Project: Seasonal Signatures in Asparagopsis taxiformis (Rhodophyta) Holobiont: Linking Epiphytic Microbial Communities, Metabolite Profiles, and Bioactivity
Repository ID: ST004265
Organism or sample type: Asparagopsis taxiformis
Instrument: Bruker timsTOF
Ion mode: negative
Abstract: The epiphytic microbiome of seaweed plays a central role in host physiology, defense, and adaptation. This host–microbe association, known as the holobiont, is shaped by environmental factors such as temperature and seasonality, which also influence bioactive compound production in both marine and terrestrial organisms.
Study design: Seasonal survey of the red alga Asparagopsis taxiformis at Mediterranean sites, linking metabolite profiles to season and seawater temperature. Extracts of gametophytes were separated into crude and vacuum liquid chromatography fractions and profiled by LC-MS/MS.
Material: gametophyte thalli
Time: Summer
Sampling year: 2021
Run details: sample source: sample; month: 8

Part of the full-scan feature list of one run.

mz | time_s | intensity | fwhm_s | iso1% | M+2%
298.8736 | 21 | 1.2e3 | 7 | - | -
143.9157 | 22 | 1.9e3 | 13 | - | -
117.0043 | 35 | 2.5e3 | 11 | - | -
360.9771 | 37 | 2.3e3 | 13 | - | -
272.9961 | 39 | 1.7e3 | 6 | - | -
332.9821 | 40 | 2.2e3 | 11 | - | -
219.0077 | 60 | 1.3e3 | 9 | - | -
338.8929 | 63 | 1.7e3 | 41 | - | -
148.9621 | 81 | 1.6e3 | 60 | - | -
158.9255 | 93 | 1.4e3 | 7 | - | -
298.8714 | 113 | 1.6e3 | 23 | - | -
156.9434 | 114 | 1.3e3 | 8 | - | -
256.8919 | 122 | 1.5e3 | 38 | - | -
188.9393 | 123 | 1.3e3 | 6 | - | -
298.8719 | 146 | 1.4e3 | 32 | - | -
278.8844 | 160 | 1.4e3 | 8 | - | -
220.9005 | 172 | 1.2e3 | 9 | - | -
278.8848 | 178 | 1.4e3 | 59 | - | -
158.9256 | 179 | 1.9e3 | 106 | - | -
198.9183 | 180 | 1.9e3 | 137 | - | -
117.9290 | 183 | 1.1e3 | 9 | - | -
288.8872 | 184 | 1.3e3 | 10 | - | -
298.8724 | 188 | 1.1e3 | 6 | - | -
369.8350 | 190 | 2.0e3 | 161 | - | -
346.8460 | 206 | 1.1e3 | 6 | - | -
117.9287 | 222 | 1.5e3 | 20 | - | -
306.8983 | 231 | 1.3e3 | 8 | - | -
260.8926 | 232 | 1.8e3 | 111 | - | -
220.9000 | 241 | 1.5e3 | 43 | - | -
158.9439 | 253 | 1.1e3 | 8 | - | -
306.8980 | 254 | 1.3e3 | 12 | - | -
330.8797 | 254 | 1.2e3 | 5 | - | -
409.8370 | 257 | 1.6e3 | 11 | - | -
220.9003 | 259 | 1.4e3 | 8 | - | -
416.8419 | 260 | 1.2e3 | 9 | - | -
280.8748 | 260 | 1.1e3 | 12 | - | -
346.8469 | 261 | 1.6e3 | 101 | - | -
144.9649 | 263 | 1.3e3 | 15 | - | -
288.8873 | 265 | 2.2e3 | 195 | - | -
452.8120 | 266 | 1.4e3 | 20 | - | -
306.8977 | 273 | 1.2e3 | 14 | - | -
166.9574 | 274 | 1.1e3 | 6 | - | -
330.8796 | 278 | 1.3e3 | 13 | - | -
158.9439 | 280 | 1.5e3 | 21 | - | -
224.9160 | 282 | 2.1e3 | 178 | - | -
118.9517 | 284 | 1.6e3 | 70 | - | -
500.8147 | 284 | 1.6e3 | 65 | - | -
156.9432 | 285 | 1.8e3 | 244 | - | -
264.9085 | 287 | 2.3e3 | 170 | - | -
330.8797 | 289 | 1.3e3 | 16 | - | -
182.9886 | 290 | 1.4e3 | 13 | - | -
364.8741 | 292 | 1.2e3 | 10 | - | -
456.8335 | 293 | 1.2e3 | 12 | - | -
270.9427 | 296 | 1.4e3 | 26 | - | -
158.9437 | 302 | 1.2e3 | 12 | - | -
352.8628 | 304 | 1.5e3 | 40 | - | -
327.1817 | 306 | 1.7e3 | 4 | - | -
370.8726 | 306 | 1.6e3 | 60 | - | -
299.0446 | 307 | 2.4e3 | 26 | - | -
118.9516 | 308 | 1.2e3 | 15 | - | -
253.0930 | 309 | 1.4e3 | 37 | - | -
270.9426 | 309 | 1.3e3 | 21 | - | -
144.9649 | 313 | 2.2e3 | 76 | - | -
452.8122 | 313 | 1.2e3 | 13 | - | -
182.9887 | 315 | 1.5e3 | 28 | - | -
209.0853 | 316 | 2.4e3 | 11 | - | -
241.0750 | 316 | 1.9e3 | 27 | - | -
436.8433 | 321 | 1.2e3 | 22 | - | -
546.1468 | 324 | 1.5e3 | 5 | - | -
586.1379 | 325 | 1.5e3 | 6 | - | -
527.0858 | 330 | 2.5e3 | 5 | - | -
377.1578 | 330 | 2.4e3 | 5 | - | -
370.8721 | 333 | 1.8e3 | 61 | - | -
184.9681 | 333 | 1.2e3 | 14 | - | -
291.8960 | 337 | 1.5e3 | 47 | - | -
246.9426 | 338 | 1.4e3 | 67 | - | -
306.8974 | 341 | 1.3e3 | 22 | - | -
434.8443 | 343 | 2.0e3 | 71 | - | -
500.8149 | 345 | 1.7e3 | 63 | - | -
344.8780 | 350 | 1.5e3 | 23 | - | -
246.9301 | 353 | 1.7e3 | 162 | - | -
158.9439 | 356 | 1.3e3 | 24 | - | -
417.8576 | 357 | 1.3e3 | 12 | - | -
270.9426 | 360 | 1.9e3 | 89 | - | -
184.9680 | 361 | 1.6e3 | 47 | - | -
367.8827 | 362 | 1.8e3 | 36 | - | -
522.8075 | 362 | 1.2e3 | 11 | - | -
447.1343 | 364 | 1.8e3 | 4 | - | -
436.8429 | 365 | 1.8e3 | 45 | - | -
376.9069 | 365 | 1.7e3 | 83 | - | -
347.8867 | 369 | 1.7e3 | 59 | - | -
118.9518 | 369 | 1.6e3 | 5 | - | -
364.8740 | 369 | 1.6e3 | 55 | - | -
344.8774 | 369 | 1.6e3 | 7 | - | -
365.1634 | 373 | 2.0e3 | 5 | - | -
313.1577 | 375 | 2.2e3 | 8 | - | -
114.9341 | 375 | 1.7e3 | 84 | - | -
328.1690 | 376 | 2.4e3 | 5 | - | -
166.9574 | 376 | 2.2e3 | 193 | - | -
220.1464 | 376 | 2.0e3 | 7 | - | -
522.8063 | 376 | 1.3e3 | 24 | - | -
546.8248 | 378 | 1.7e3 | 71 | - | -
236.1063 | 379 | 1.6e3 | 9 | - | -
416.8988 | 381 | 1.3e3 | 16 | - | -
612.7965 | 382 | 2.0e3 | 85 | - | -
253.0932 | 382 | 1.8e3 | 70 | - | -
367.8827 | 383 | 1.6e3 | 14 | - | -
458.8270 | 384 | 1.4e3 | 12 | - | -
118.9514 | 385 | 1.6e3 | 14 | - | -
310.9351 | 388 | 1.7e3 | 79 | - | -
456.8346 | 389 | 2.1e3 | 109 | - | -
244.8751 | 392 | 1.5e3 | 66 | - | -
236.1060 | 392 | 1.1e3 | 12 | - | -
204.9708 | 393 | 1.7e3 | 73 | - | -
271.2282 | 396 | 2.2e3 | 12 | - | -
465.0918 | 397 | 1.9e3 | 9 | - | -
403.1759 | 397 | 1.6e3 | 6 | - | -
423.1396 | 397 | 1.5e3 | 13 | - | -
429.1550 | 399 | 1.9e3 | 9 | - | -
447.1665 | 399 | 1.5e3 | 7 | - | -
337.1449 | 401 | 1.7e3 | 7 | - | -
443.1094 | 402 | 1.9e3 | 6 | - | -
467.0901 | 402 | 1.5e3 | 8 | - | -
286.8909 | 405 | 2.0e3 | 56 | - | -
184.9680 | 407 | 1.3e3 | 10 | - | -
288.8869 | 408 | 1.4e3 | 13 | - | -
434.8460 | 409 | 1.4e3 | 9 | - | -
395.2435 | 410 | 2.5e3 | 6 | - | -
352.8632 | 411 | 2.0e3 | 93 | - | -
253.0927 | 411 | 1.2e3 | 8 | - | -
336.2260 | 413 | 1.6e3 | 9 | - | -
523.0976 | 414 | 2.4e3 | 8 | - | -
629.0622 | 414 | 1.9e3 | 7 | - | -
429.2640 | 414 | 1.7e3 | 4 | - | -
369.1720 | 414 | 1.5e3 | 4 | - | -
269.2124 | 415 | 2.0e3 | 11 | - | -
351.2203 | 417 | 2.2e3 | 4 | - | -
285.2074 | 419 | 1.3e3 | 16 | - | -
297.2436 | 427 | 1.8e3 | 14 | - | -
271.2283 | 429 | 2.4e3 | 12 | - | -
537.1136 | 429 | 2.2e3 | 9 | - | -
577.1064 | 430 | 1.7e3 | 6 | - | -
549.1733 | 433 | 2.6e3 | 5 | - | -
695.3681 | 434 | 2.4e3 | 5 | - | -
531.3168 | 434 | 2.2e3 | 5 | - | -
485.2789 | 436 | 2.6e3 | 12 | - | -
416.8421 | 438 | 1.6e3 | 18 | - | -
144.9647 | 438 | 1.4e3 | 20 | - | -
295.2280 | 439 | 2.4e3 | 8 | - | -
352.8632 | 440 | 1.4e3 | 16 | - | -
443.1415 | 442 | 1.1e3 | 10 | - | -
485.1565 | 444 | 2.0e3 | 7 | - | -
463.1750 | 444 | 1.8e3 | 7 | - | -
244.8752 | 445 | 1.4e3 | 13 | - | -
737.3309 | 451 | 2.0e3 | 5 | - | -
271.2282 | 451 | 1.3e3 | 8 | - | -
313.2387 | 452 | 2.0e3 | 5 | - | -
449.2936 | 455 | 1.6e3 | 6 | - | -
246.8983 | 457 | 1.7e3 | 68 | - | -
369.3012 | 461 | 1.7e3 | 5 | - | -
540.3299 | 463 | 2.6e3 | 5 | - | -
409.2356 | 463 | 1.9e3 | 5 | - | -
367.1627 | 463 | 1.2e3 | 14 | - | -
286.8906 | 465 | 1.2e3 | 5 | - | -
469.2838 | 466 | 2.6e3 | 4 | - | -
244.8747 | 470 | 1.5e3 | 20 | - | -
323.2014 | 471 | 2.5e3 | 9 | - | -
846.5213 | 472 | 1.2e3 | 24 | - | -
540.3675 | 476 | 2.2e3 | 4 | - | -
144.9648 | 476 | 1.4e3 | 5 | - | -
845.5173 | 479 | 2.4e3 | 58 | - | -
352.8633 | 479 | 1.2e3 | 9 | - | -
301.2177 | 481 | 2.1e3 | 8 | - | -
419.1511 | 485 | 2.3e3 | 24 | - | -
367.1627 | 485 | 1.6e3 | 17 | - | -
331.2875 | 485 | 1.4e3 | 10 | - | -
859.5115 | 487 | 2.3e3 | 46 | - | -
277.2176 | 489 | 1.7e3 | 6 | - | -
860.5153 | 490 | 1.2e3 | 18 | - | -
333.2433 | 491 | 2.0e3 | 12 | - | -
395.2595 | 496 | 1.5e3 | 6 | - | -
870.5438 | 498 | 1.4e3 | 34 | - | -
221.1546 | 498 | 1.1e3 | 8 | - | -
443.1413 | 500 | 2.3e3 | 46 | - | -
430.2496 | 500 | 1.5e3 | 33 | - | -
134.9731 | 504 | 2.1e3 | 79 | - | -
345.2837 | 504 | 1.4e3 | 12 | - | -
635.4522 | 504 | 1.4e3 | 20 | - | -
489.2682 | 505 | 1.8e3 | 55 | - | -
433.3314 | 505 | 1.7e3 | 5 | - | -
288.2264 | 508 | 1.4e3 | 7 | - | -
871.4871 | 510 | 1.6e3 | 10 | - | -
339.2345 | 512 | 1.3e3 | 6 | - | -
343.2675 | 515 | 2.6e3 | 51 | - | -
819.5258 | 516 | 2.3e3 | 33 | 54 | -
469.2378 | 516 | 1.8e3 | 83 | - | -
231.1755 | 517 | 2.3e3 | 7 | - | -
809.4974 | 517 | 1.4e3 | 18 | - | -
773.5202 | 518 | 2.2e3 | 25 | - | -
723.5040 | 521 | 2.1e3 | 20 | - | -
114.9341 | 521 | 2.0e3 | 169 | - | -
327.1796 | 522 | 1.3e3 | 26 | - | -
170.8448 | 522 | 1.3e3 | 17 | - | -
365.2177 | 524 | 1.5e3 | 9 | - | -
759.4808 | 524 | 1.4e3 | 13 | - | -
368.3159 | 527 | 1.7e3 | 8 | - | -
769.5099 | 528 | 2.3e3 | 19 | - | -
341.2699 | 531 | 2.4e3 | 5 | - | -
757.5093 | 532 | 1.4e3 | 15 | - | -
465.2238 | 534 | 1.7e3 | 49 | - | -
870.5426 | 534 | 1.5e3 | 44 | - | -
521.2193 | 534 | 1.5e3 | 19 | - | -
174.8412 | 536 | 1.5e3 | 28 | - | -
468.2337 | 538 | 1.5e3 | 56 | - | -
470.2606 | 539 | 1.7e3 | 59 | - | -
593.1967 | 539 | 1.2e3 | 22 | - | -
337.2359 | 541 | 2.5e3 | 5 | - | -
663.5028 | 541 | 2.4e3 | 5 | - | -
313.1913 | 541 | 1.7e3 | 5 | - | -
367.1623 | 541 | 1.5e3 | 52 | - | -
411.2571 | 542 | 1.3e3 | 36 | - | -
423.0269 | 542 | 1.3e3 | 18 | - | -
172.9580 | 543 | 1.9e3 | 76 | - | -
591.2003 | 543 | 1.7e3 | 42 | - | -
425.3636 | 543 | 1.3e3 | 9 | - | -
659.2802 | 546 | 1.4e3 | 7 | - | -
199.1707 | 546 | 1.2e3 | 15 | - | -
565.3899 | 547 | 1.6e3 | 8 | - | -
141.0170 | 547 | 1.2e3 | 9 | - | -
447.2380 | 549 | 2.3e3 | 61 | - | -
983.4040 | 549 | 1.7e3 | 14 | - | -
170.8448 | 549 | 1.6e3 | 38 | - | -
456.2714 | 549 | 1.5e3 | 30 | - | -
489.1900 | 551 | 1.7e3 | 62 | - | -
496.2819 | 552 | 2.2e3 | 29 | - | -
853.5671 | 552 | 1.3e3 | 28 | - | -
457.3474 | 554 | 1.5e3 | 13 | - | -
476.2754 | 555 | 2.5e3 | 27 | - | -
130.9442 | 555 | 1.6e3 | 39 | - | -
817.5633 | 555 | 1.2e3 | 8 | - | -
678.2769 | 557 | 1.4e3 | 15 | - | -
723.5033 | 558 | 1.6e3 | 9 | - | -
759.4811 | 559 | 1.6e3 | 7 | - | -
435.2967 | 559 | 1.5e3 | 64 | - | -
379.2638 | 561 | 2.0e3 | 29 | - | -
381.2797 | 562 | 2.1e3 | 38 | - | -
325.3113 | 562 | 1.5e3 | 20 | - | -
586.4607 | 562 | 1.2e3 | 9 | - | -
262.8212 | 564 | 1.7e3 | 107 | - | -
127.0014 | 564 | 1.7e3 | 55 | - | -
174.8408 | 564 | 1.3e3 | 10 | - | -
677.4490 | 564 | 1.3e3 | 9 | - | -
866.5737 | 565 | 1.8e3 | 13 | - | -
253.0931 | 565 | 1.7e3 | 36 | - | -
419.1513 | 566 | 2.3e3 | 64 | - | -
665.4406 | 566 | 1.7e3 | 5 | - | -
221.0672 | 566 | 1.6e3 | 58 | - | -
651.4472 | 567 | 2.2e3 | 9 | - | -
563.2480 | 567 | 1.6e3 | 16 | - | -
852.5564 | 567 | 1.4e3 | 11 | - | -
259.1917 | 567 | 1.1e3 | 11 | - | -
865.5671 | 569 | 2.6e3 | 19 | - | -
410.2662 | 569 | 2.4e3 | 73 | - | -
599.5435 | 569 | 2.1e3 | 14 | - | -
827.5890 | 569 | 2.0e3 | 16 | - | -
807.5270 | 569 | 1.7e3 | 9 | - | -
264.8192 | 569 | 1.5e3 | 33 | - | -
221.1547 | 569 | 1.4e3 | 45 | - | -
859.5555 | 569 | 1.3e3 | 6 | - | -
610.5049 | 570 | 2.3e3 | 24 | - | -
841.6037 | 570 | 2.3e3 | 44 | 58 | -
590.3385 | 570 | 1.7e3 | 20 | - | -
365.2844 | 570 | 1.5e3 | 45 | - | -
717.4726 | 572 | 2.5e3 | 39 | - | -
297.2434 | 572 | 1.6e3 | 48 | - | -
703.4579 | 572 | 1.3e3 | 17 | - | -
597.4926 | 574 | 2.3e3 | 22 | - | -
701.4426 | 574 | 2.1e3 | 19 | - | -
411.3843 | 574 | 1.2e3 | 13 | - | -
652.2872 | 575 | 1.4e3 | 7 | - | -
297.2801 | 577 | 2.1e3 | 8 | - | -
720.2945 | 579 | 2.1e3 | 8 | - | -
382.3699 | 580 | 2.0e3 | 10 | - | -
428.3744 | 580 | 1.8e3 | 8 | - | -
795.5230 | 580 | 1.3e3 | 11 | - | -
442.3898 | 582 | 2.0e3 | 8 | - | -
827.5857 | 583 | 1.5e3 | 9 | - | -
785.5386 | 585 | 1.9e3 | 11 | - | -
845.5389 | 585 | 1.6e3 | 9 | - | -
456.4058 | 587 | 2.3e3 | 16 | - | -
853.5674 | 587 | 2.2e3 | 33 | - | -
839.5511 | 587 | 1.9e3 | 44 | - | -
297.2444 | 587 | 1.3e3 | 10 | - | -
470.4221 | 589 | 2.1e3 | 11 | - | -
721.5012 | 589 | 1.4e3 | 20 | - | -
759.4842 | 589 | 1.4e3 | 11 | - | -
410.4010 | 591 | 1.7e3 | 11 | - | -
563.2484 | 591 | 1.5e3 | 12 | - | -
421.2809 | 591 | 1.2e3 | 12 | - | -
511.2608 | 593 | 1.4e3 | 31 | - | -
569.3284 | 593 | 1.3e3 | 7 | - | -
488.2577 | 594 | 2.1e3 | 9 | - | -
612.2717 | 594 | 1.9e3 | 7 | - | -
345.0159 | 594 | 1.6e3 | 7 | - | -
536.2945 | 594 | 1.6e3 | 7 | - | -
305.0036 | 594 | 1.6e3 | 7 | - | -
140.9863 | 596 | 2.3e3 | 9 | - | -
187.0979 | 596 | 2.2e3 | 7 | - | -
297.2800 | 596 | 1.3e3 | 7 | - | -
786.5729 | 598 | 1.9e3 | 7 | - | -
172.9105 | 598 | 1.7e3 | 20 | - | -
311.1181 | 598 | 1.2e3 | 11 | - | -
556.2689 | 602 | 1.3e3 | 18 | - | -
516.3692 | 603 | 2.4e3 | 9 | - | -
695.4885 | 603 | 2.0e3 | 7 | - | -
465.4310 | 603 | 1.7e3 | 9 | - | -
393.2802 | 605 | 2.2e3 | 11 | - | -
611.4680 | 605 | 2.2e3 | 9 | - | -
741.5167 | 605 | 1.9e3 | 13 | - | -
236.1053 | 605 | 1.5e3 | 26 | - | -
441.3736 | 607 | 2.4e3 | 7 | - | -
239.0606 | 607 | 1.7e3 | 13 | - | -
221.1546 | 609 | 1.9e3 | 102 | - | -
140.9861 | 611 | 2.4e3 | 8 | - | -
521.3038 | 611 | 1.8e3 | 13 | - | -
325.3113 | 611 | 1.7e3 | 39 | - | -
631.4979 | 611 | 1.3e3 | 11 | - | -
519.3055 | 613 | 2.3e3 | 13 | - | -
626.2698 | 613 | 2.2e3 | 11 | - | -
704.5705 | 613 | 2.1e3 | 40 | - | -
644.5100 | 613 | 2.0e3 | 15 | - | -
580.4948 | 613 | 1.9e3 | 11 | - | -
584.4893 | 614 | 2.3e3 | 19 | - | -
328.2858 | 614 | 2.1e3 | 7 | - | -
622.4650 | 614 | 1.8e3 | 21 | - | -
707.4868 | 616 | 2.1e3 | 7 | - | -
645.5144 | 618 | 2.2e3 | 79 | - | -
352.2053 | 618 | 1.4e3 | 36 | - | -
378.2961 | 618 | 1.3e3 | 34 | - | -
554.5143 | 618 | 1.3e3 | 7 | - | -
135.8949 | 620 | 1.6e3 | 28 | - | -
830.5087 | 620 | 1.2e3 | 9 | - | -
698.6215 | 622 | 2.2e3 | 51 | - | -
599.4686 | 622 | 2.2e3 | 9 | - | -
735.5925 | 622 | 1.9e3 | 53 | - | -
749.5219 | 624 | 1.9e3 | 15 | - | -
735.3175 | 624 | 1.5e3 | 28 | - | -
792.5371 | 624 | 1.2e3 | 13 | - | -
391.0209 | 626 | 2.6e3 | 11 | - | -
693.3462 | 626 | 2.3e3 | 21 | - | -
757.3643 | 626 | 1.9e3 | 25 | - | -
753.3676 | 626 | 1.7e3 | 17 | - | -
729.3232 | 628 | 2.6e3 | 34 | - | -
678.2776 | 628 | 2.2e3 | 13 | 61 | -
332.2962 | 628 | 2.1e3 | 13 | - | -
683.5098 | 628 | 2.1e3 | 9 | - | -
476.2756 | 628 | 1.7e3 | 11 | - | -
514.8954 | 628 | 1.7e3 | 8 | - | -
870.5442 | 628 | 1.5e3 | 34 | - | -
172.9104 | 628 | 1.4e3 | 17 | - | -
677.2793 | 630 | 2.0e3 | 17 | - | -
496.2825 | 630 | 1.5e3 | 9 | - | -
523.3935 | 633 | 2.5e3 | 81 | - | -
644.5243 | 633 | 2.1e3 | 28 | - | -
737.4420 | 633 | 1.5e3 | 9 | - | -
129.0558 | 633 | 1.4e3 | 19 | - | -
887.4649 | 635 | 2.1e3 | 28 | - | -
682.3334 | 635 | 1.9e3 | 15 | - | -
631.5133 | 635 | 1.6e3 | 19 | - | -
407.3531 | 637 | 2.4e3 | 17 | - | -
951.5819 | 637 | 2.4e3 | 11 | 73 | 62
915.6040 | 637 | 2.0e3 | 9 | - | -
549.4227 | 637 | 1.5e3 | 23 | - | -
420.1537 | 637 | 1.2e3 | 19 | - | -
328.2865 | 639 | 2.4e3 | 8 | - | -
812.5170 | 639 | 1.8e3 | 8 | - | -
264.8193 | 639 | 1.6e3 | 67 | - | -
734.3148 | 641 | 2.4e3 | 54 | - | -
760.6194 | 641 | 2.3e3 | 66 | - | -
584.4904 | 641 | 2.0e3 | 9 | - | -
299.2598 | 641 | 1.3e3 | 13 | - | -
345.2835 | 641 | 1.3e3 | 13 | - | -
487.3648 | 641 | 1.2e3 | 9 | - | -
344.2806 | 643 | 2.6e3 | 13 | - | -
154.9474 | 643 | 2.5e3 | 34 | - | -
538.4848 | 643 | 2.3e3 | 9 | - | -
841.5669 | 643 | 1.6e3 | 13 | - | -
395.3894 | 645 | 2.6e3 | 30 | - | -
598.5040 | 645 | 2.3e3 | 25 | - | -
561.4381 | 645 | 2.2e3 | 69 | - | -
605.4781 | 645 | 1.9e3 | 30 | - | -
827.5861 | 645 | 1.8e3 | 21 | - | -
591.4304 | 645 | 1.7e3 | 55 | - | -
124.9914 | 645 | 1.5e3 | 34 | - | -
236.1057 | 645 | 1.4e3 | 46 | - | -
615.3612 | 645 | 1.4e3 | 34 | - | -
115.9208 | 645 | 1.4e3 | 25 | - | -
611.3842 | 647 | 2.2e3 | 41 | - | -
481.3022 | 647 | 1.8e3 | 114 | - | -
170.8451 | 647 | 1.7e3 | 37 | - | -
